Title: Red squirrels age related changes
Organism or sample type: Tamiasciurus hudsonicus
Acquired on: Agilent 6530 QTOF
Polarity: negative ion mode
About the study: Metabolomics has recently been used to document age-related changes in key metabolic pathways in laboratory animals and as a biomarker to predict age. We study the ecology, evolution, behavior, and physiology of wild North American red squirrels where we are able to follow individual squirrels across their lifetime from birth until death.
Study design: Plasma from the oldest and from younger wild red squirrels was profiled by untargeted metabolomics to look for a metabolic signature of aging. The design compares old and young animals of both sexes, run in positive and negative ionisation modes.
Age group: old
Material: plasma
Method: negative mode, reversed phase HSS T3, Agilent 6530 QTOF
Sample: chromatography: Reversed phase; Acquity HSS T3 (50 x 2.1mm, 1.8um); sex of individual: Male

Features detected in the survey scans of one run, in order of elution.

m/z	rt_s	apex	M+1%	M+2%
449.181	1399	2.1e3	-	-
472.206	1399	1.9e3	-	-
311.292	1399	4.7e3	19	-
173.959	1399	2.8e3	-	-
438.208	1399	2.8e3	-	-
760.404	1399	2.3e3	51	-
138.895	1399	1.9e3	-	-
650.440	1401	3.1e3	38	-
691.501	1401	2.9e3	-	-
611.432	1403	1.7e3	-	-
119.036	1403	1.1e4	10	5
279.233	1403	5.4e3	20	-
470.234	1403	4.2e3	36	-
419.318	1403	4.2e3	34	-
501.396	1403	3.9e3	32	-
563.433	1403	3.8e3	-	-
571.436	1403	3.7e3	47	-
549.448	1403	3.6e3	46	-
161.045	1403	3.6e3	-	-
365.263	1403	3.3e3	-	-
593.474	1403	2.9e3	-	-
407.289	1403	2.8e3	-	-
197.023	1403	2.6e3	-	-
565.446	1403	2.5e3	47	-
343.286	1403	2.1e3	-	-
393.272	1403	2.1e3	-	-
165.895	1403	2.0e3	-	-
547.435	1403	1.9e3	-	-
587.440	1403	1.9e3	-	-
333.255	1403	1.8e3	-	-
743.642	1403	1.8e3	-	-
491.360	1404	8.1e3	46	20
477.305	1404	7.7e3	33	13
255.233	1404	7.3e3	16	-
575.464	1404	6.7e3	40	-
369.336	1404	5.8e3	23	-
173.930	1404	5.2e3	-	-
391.289	1404	4.5e3	-	-
281.249	1404	3.6e3	-	-
449.316	1404	3.1e3	-	-
577.476	1404	2.7e3	-	-
312.172	1404	2.6e3	-	-
481.330	1404	2.6e3	43	51
207.050	1404	2.4e3	-	-
118.925	1404	2.1e3	-	-
168.030	1404	2.0e3	-	-
469.263	1404	1.9e3	-	-
551.437	1404	1.9e3	-	-
227.201	1404	1.9e3	-	-
151.040	1404	1.6e3	-	-
717.516	1405	2.0e3	-	-
763.560	1406	1.7e3	-	-
457.235	1407	2.9e3	-	-
470.237	1407	2.4e3	-	-
138.896	1407	2.2e3	-	-
524.299	1407	2.1e3	-	-
335.295	1407	1.7e3	-	-
433.237	1407	4.4e3	26	-
583.374	1408	2.5e3	35	-
561.380	1408	2.1e3	38	-
593.409	1408	1.9e3	-	-
705.519	1408	1.8e3	46	-
575.452	1410	3.2e3	-	-
529.426	1410	2.3e3	48	-
197.022	1410	2.2e3	-	-
445.332	1410	2.8e3	-	-
638.438	1411	3.9e3	36	11
595.289	1412	9.6e3	32	10
775.516	1412	2.5e3	39	54
853.532	1412	2.2e3	64	20
785.545	1412	1.0e4	54	15
619.289	1412	9.4e3	-	-
637.432	1412	3.9e3	-	-
627.402	1412	3.5e3	51	46
862.558	1413	1.7e3	48	-
180.972	1414	1.7e3	-	-
652.455	1414	2.6e3	36	-
138.894	1414	2.4e3	-	-
620.293	1415	3.3e3	-	-
761.543	1415	2.3e3	49	27
102.948	1416	2.6e3	-	-
846.579	1416	1.9e3	-	-
136.893	1417	4.6e3	-	-
768.539	1417	2.4e3	-	-
577.428	1417	2.4e3	47	-
182.900	1417	1.9e3	-	-
778.568	1417	1.7e3	44	-
242.943	1419	1.9e3	-	-
749.545	1420	4.9e3	58	-
459.228	1420	3.3e3	31	41
440.224	1420	2.4e3	-	-
449.197	1420	2.0e3	-	-
379.280	1420	1.7e3	-	-
148.928	1420	1.7e3	-	-
484.251	1420	7.7e3	36	13
777.501	1420	2.1e3	-	-
498.233	1420	1.7e3	-	-
769.548	1421	3.0e3	-	-
709.506	1421	8.7e3	-	-
787.524	1421	6.9e3	-	-
174.956	1421	4.9e3	-	-
857.519	1421	3.8e3	-	-
682.392	1421	3.6e3	64	-
711.504	1421	3.2e3	49	-
855.515	1421	2.5e3	-	-
132.941	1421	1.8e3	-	-
564.401	1422	2.0e3	-	-
615.484	1422	1.7e3	49	-
192.928	1422	3.8e3	-	-
642.427	1423	4.3e3	45	37
710.412	1423	1.8e3	-	-
787.552	1423	4.5e3	-	-
447.347	1423	3.1e3	26	-
159.946	1423	1.9e3	-	-
858.523	1424	2.0e3	49	-
752.541	1424	1.7e3	-	-
337.311	1424	2.4e3	29	-
134.865	1424	2.3e3	-	-
194.925	1424	1.8e3	-	-
659.383	1425	1.7e3	43	-
684.407	1425	6.9e3	49	18
772.543	1425	3.9e3	50	19
698.386	1425	2.0e3	57	-
881.521	1426	4.6e3	59	20
803.512	1426	3.5e3	52	44
949.506	1426	2.2e3	54	-
831.497	1426	2.0e3	54	-
871.503	1426	2.0e3	54	49
958.502	1427	2.0e3	52	33
812.502	1427	4.0e3	-	-
890.517	1427	3.9e3	70	-
818.555	1428	8.0e3	50	19
886.545	1428	2.3e3	49	24
765.576	1428	9.9e3	45	15
833.545	1428	2.9e3	54	-
755.549	1428	2.4e3	-	-
775.561	1428	1.7e3	49	-
146.924	1429	4.6e3	-	-
207.923	1429	2.7e3	-	-
760.559	1429	2.1e3	64	-
611.407	1429	1.8e3	38	-
621.436	1429	1.7e3	-	-
102.944	1429	2.2e3	-	-
771.562	1430	2.3e3	-	-
750.530	1430	1.8e3	57	54
148.931	1430	1.8e3	-	-
859.504	1431	2.0e3	43	-
723.521	1432	9.9e3	43	41
801.538	1432	9.6e3	45	16
798.530	1432	6.2e3	48	-
763.559	1432	4.9e3	42	-
869.527	1432	3.9e3	49	21
248.961	1432	3.6e3	-	-
791.510	1432	2.8e3	56	42
872.546	1433	4.5e3	56	22
363.327	1434	2.6e3	23	-
102.947	1434	1.8e3	-	-
449.365	1434	7.1e3	31	-
585.330	1434	4.8e3	48	31
621.305	1434	3.7e3	47	66
583.472	1434	3.6e3	51	-
446.376	1434	3.5e3	40	-
579.443	1434	3.2e3	49	-
153.869	1434	1.9e3	-	-
115.920	1434	1.8e3	-	-
197.022	1434	1.8e3	-	-
155.866	1434	1.7e3	-	-
283.264	1434	1.7e3	-	-
163.898	1435	9.9e3	-	-
165.895	1435	3.6e3	-	-
145.926	1435	3.1e3	-	-
121.905	1435	2.1e3	-	-
489.215	1435	1.7e3	29	-
352.917	1435	1.7e3	-	-
173.926	1435	9.8e3	-	-
129.936	1435	7.8e3	-	-
119.908	1435	6.9e3	-	-
348.949	1435	3.1e3	-	-
205.840	1435	1.8e3	-	-
362.946	1436	6.1e3	36	14
428.188	1436	1.8e3	38	-
916.533	1436	6.8e3	58	19
173.958	1436	6.5e3	-	-
838.519	1436	4.3e3	65	55
348.945	1436	3.5e3	-	-
984.521	1436	2.4e3	68	-
842.520	1436	2.3e3	45	-
906.505	1436	2.0e3	58	44
774.530	1437	8.8e3	49	20
231.931	1437	4.6e3	-	-
218.954	1437	3.9e3	-	-
734.540	1437	3.4e3	-	-
376.927	1437	1.9e3	-	-
760.502	1437	1.7e3	66	-
764.516	1437	1.7e3	44	39
744.563	1438	7.6e3	62	17
786.531	1438	3.9e3	44	22
955.505	1438	1.9e3	-	-
910.493	1438	2.6e3	57	26
736.494	1439	6.8e3	56	-
554.479	1439	2.0e3	53	-
954.504	1440	2.6e3	-	-
960.520	1441	7.0e3	53	20
882.504	1441	4.8e3	60	53
950.492	1441	2.3e3	64	50
203.972	1441	3.0e3	-	-
207.924	1442	2.0e3	-	-
966.543	1442	1.7e3	51	-
898.560	1443	6.6e3	56	21
869.534	1443	1.8e3	-	-
134.891	1443	1.7e3	-	-
951.523	1443	2.0e3	-	-
883.540	1444	5.6e3	50	-
805.529	1444	4.1e3	47	-
816.556	1444	1.2e4	32	9
833.517	1445	7.2e3	-	-
836.541	1445	2.1e3	48	-
820.557	1445	1.8e3	68	-
459.349	1445	1.7e3	44	-
834.519	1446	4.1e3	-	-
687.544	1446	2.3e3	46	-
807.529	1446	1.7e3	58	-
877.531	1447	2.9e3	-	-
786.509	1447	4.8e3	45	-
942.547	1447	2.7e3	52	22
864.532	1447	2.4e3	62	57
812.545	1448	7.4e3	56	23
986.535	1449	3.2e3	47	19
600.521	1449	2.7e3	42	-
908.520	1449	2.2e3	55	56
362.946	1449	1.9e3	36	-
788.975	1450	9.1e3	19	-
936.510	1450	1.9e3	61	26
788.543	1450	8.3e3	56	-
491.359	1451	8.7e3	38	16
173.927	1451	7.2e3	-	-
559.473	1451	3.0e3	44	-
661.400	1451	2.0e3	-	-
568.493	1452	1.9e3	-	-
339.327	1452	9.6e3	26	-
407.314	1452	2.2e3	-	-
758.519	1452	2.1e3	51	28
468.256	1452	2.1e3	-	-
886.489	1453	1.9e3	-	-
787.536	1453	2.3e3	-	-
720.498	1454	5.3e3	44	-
793.521	1454	2.4e3	-	-
773.581	1455	1.1e4	50	15
732.498	1455	3.1e3	46	-
886.504	1455	2.1e3	-	-
841.560	1455	1.8e3	-	-
868.534	1455	1.0e4	53	17
858.512	1455	2.5e3	43	44
842.543	1455	1.7e3	-	-
619.289	1456	7.0e3	32	10
936.518	1456	2.2e3	60	-
362.946	1456	2.7e3	37	15
163.897	1456	2.4e3	-	-
838.557	1456	2.3e3	58	-
595.289	1457	5.9e3	33	-
962.534	1457	3.8e3	55	21
231.931	1457	3.2e3	-	-
884.520	1457	2.6e3	-	-
900.575	1457	2.4e3	58	31
365.341	1457	2.0e3	-	-
203.972	1457	1.9e3	-	-
348.947	1457	1.6e3	-	-
776.545	1457	4.4e3	47	17
134.866	1457	2.5e3	-	-
119.908	1457	2.2e3	-	-
885.537	1457	2.1e3	-	-
886.521	1457	1.8e3	-	-
956.517	1457	1.8e3	47	19
144.923	1458	6.9e3	-	-
810.565	1458	2.3e3	51	-
912.506	1458	1.9e3	-	-
161.045	1458	1.8e3	-	-
812.534	1458	1.7e3	53	-
708.498	1460	3.8e3	40	-
840.533	1460	9.0e3	50	55
918.548	1461	8.6e3	53	31
761.583	1461	6.6e3	-	-
477.304	1461	3.9e3	36	12
132.867	1461	2.7e3	-	-
159.948	1461	1.9e3	-	-
944.564	1461	1.6e3	67	-
866.549	1462	2.0e3	47	-
814.559	1462	5.4e3	45	-
734.514	1466	9.6e3	52	14
710.513	1466	6.5e3	42	13
772.530	1468	5.8e3	55	-
572.482	1469	3.7e3	33	39
726.508	1469	3.5e3	49	-
888.517	1469	2.2e3	59	-
814.560	1470	9.3e3	54	30
507.273	1470	4.4e3	27	7
870.549	1470	9.7e3	45	18
129.936	1471	8.0e3	-	-
836.580	1471	5.7e3	48	16
231.930	1471	1.6e3	-	-
938.526	1471	1.9e3	62	27
173.927	1472	8.4e3	-	-
920.563	1472	7.9e3	52	20
864.573	1472	2.1e3	70	-
776.525	1473	7.5e3	45	-
912.464	1474	1.7e3	-	-
725.531	1475	2.2e3	-	-
786.566	1475	2.0e3	-	-
834.555	1477	1.9e3	46	-
896.563	1478	1.2e4	54	17
558.303	1478	2.4e3	41	-
864.575	1478	4.6e3	60	19
902.591	1478	1.8e3	54	-
964.548	1478	1.7e3	58	35
163.898	1478	1.7e3	-	-
473.400	1480	4.5e3	35	-
134.865	1480	2.7e3	-	-
519.405	1480	2.0e3	-	-
131.945	1480	8.7e3	-	-
687.545	1480	7.8e3	44	-
119.036	1480	6.9e3	-	-
98.939	1480	3.6e3	-	-
788.528	1480	3.5e3	-	-
132.941	1480	3.3e3	-	-
225.061	1480	3.2e3	-	-
421.227	1480	3.2e3	27	-
920.567	1480	2.7e3	50	-
598.497	1480	2.5e3	48	45
136.892	1480	2.3e3	-	-
391.288	1480	2.2e3	-	-
101.935	1481	7.0e3	-	-
179.056	1481	6.5e3	13	-
808.519	1481	5.8e3	50	-
743.535	1481	5.0e3	67	-
843.569	1481	4.3e3	-	-
621.304	1481	4.1e3	32	-
885.554	1481	4.0e3	-	-
739.500	1481	4.0e3	-	-
798.583	1481	3.6e3	52	-
806.554	1481	3.1e3	-	-
755.540	1481	3.1e3	-	-
507.273	1481	2.8e3	-	-
714.514	1481	2.8e3	-	-
886.546	1481	2.5e3	-	-
800.564	1481	2.5e3	65	-
323.220	1481	2.5e3	-	-
101.024	1481	2.3e3	-	-
403.163	1481	1.9e3	-	-
530.273	1481	1.9e3	-	-
794.557	1481	1.8e3	-	-
142.929	1481	1.7e3	-	-
887.564	1481	1.2e4	55	18
734.513	1481	7.5e3	50	-
386.237	1481	5.9e3	26	11
192.928	1481	5.7e3	-	-
452.279	1481	5.6e3	33	-
789.549	1481	5.1e3	-	-
760.530	1481	4.6e3	-	-
255.232	1481	4.3e3	22	-
102.935	1481	4.2e3	-	-
283.264	1481	3.5e3	28	-
110.976	1481	3.4e3	-	-
762.527	1481	3.4e3	-	-
857.522	1481	3.2e3	-	-
148.928	1481	2.9e3	-	-
477.304	1481	2.9e3	-	-
488.280	1481	2.9e3	-	-
194.924	1481	2.5e3	-	-
804.555	1481	2.2e3	-	-
337.205	1481	2.1e3	-	-
190.929	1481	2.0e3	-	-
832.525	1482	9.7e3	-	-
768.551	1482	9.5e3	42	18
483.273	1482	8.2e3	26	-
831.581	1482	7.6e3	-	-
647.446	1482	3.8e3	48	49
883.540	1482	3.7e3	-	-
861.551	1482	3.6e3	62	26
858.522	1482	3.2e3	66	-
868.564	1482	3.1e3	65	81
447.253	1482	2.8e3	26	-
339.201	1482	2.7e3	28	-
557.457	1482	2.5e3	48	-
478.297	1482	2.4e3	33	-
136.895	1482	2.0e3	-	-
431.192	1482	1.6e3	-	-
812.579	1482	1.0e4	50	-
132.868	1482	2.5e3	-	-
916.618	1482	2.1e3	56	33
691.535	1482	2.1e3	-	-
771.534	1482	1.9e3	-	-
574.496	1482	1.7e3	56	50
584.525	1483	9.1e3	42	13
516.280	1483	7.4e3	23	-
562.296	1483	4.4e3	-	-
134.892	1483	4.3e3	-	-
870.446	1483	3.4e3	58	75
221.946	1483	2.9e3	-	-
761.546	1483	2.9e3	-	-
906.594	1483	2.3e3	60	-
